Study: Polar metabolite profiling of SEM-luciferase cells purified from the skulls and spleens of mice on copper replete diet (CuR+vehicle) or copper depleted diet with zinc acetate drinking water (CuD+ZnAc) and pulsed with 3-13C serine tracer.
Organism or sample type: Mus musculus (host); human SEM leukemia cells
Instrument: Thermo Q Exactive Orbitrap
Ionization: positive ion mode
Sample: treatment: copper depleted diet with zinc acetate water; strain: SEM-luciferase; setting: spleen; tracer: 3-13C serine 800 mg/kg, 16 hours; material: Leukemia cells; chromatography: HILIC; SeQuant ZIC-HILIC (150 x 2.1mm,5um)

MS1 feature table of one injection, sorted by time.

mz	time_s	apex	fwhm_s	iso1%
429.264	100	2.6e5	10	-
862.528	100	2.4e5	8	-
100.509	100	2.3e5	6	-
605.515	100	2.3e5	7	-
907.503	100	2.0e5	8	-
599.469	100	1.9e5	7	-
856.481	100	1.5e5	6	-
880.561	101	9.2e5	18	60
834.496	101	9.1e5	8	47
902.547	101	8.0e5	13	54
810.494	101	7.5e5	13	57
603.500	101	7.2e5	12	42
774.511	101	4.8e5	13	69
885.519	101	4.2e5	12	61
930.398	101	3.5e5	7	-
786.494	101	3.3e5	13	-
863.535	101	3.0e5	8	-
808.480	101	2.3e5	6	-
883.577	101	1.8e5	5	-
100.508	101	1.7e5	8	-
616.143	103	9.5e5	16	-
793.526	103	6.6e5	34	-
749.499	103	5.9e5	34	-
902.367	103	5.1e5	8	52
876.531	103	4.9e5	12	-
943.395	103	2.4e5	7	-
751.514	104	8.2e5	26	-
741.492	104	6.7e5	34	-
716.489	104	4.9e5	40	-
408.346	104	3.9e5	17	-
452.368	104	3.7e5	15	-
785.482	104	2.6e5	8	-
719.312	105	4.8e5	11	-
654.298	105	4.0e5	8	-
840.594	105	3.9e5	17	-
533.351	105	3.5e5	14	-
489.329	105	3.4e5	16	-
483.034	105	3.1e5	8	-
592.338	105	3.1e5	6	-
844.623	105	2.9e5	7	-
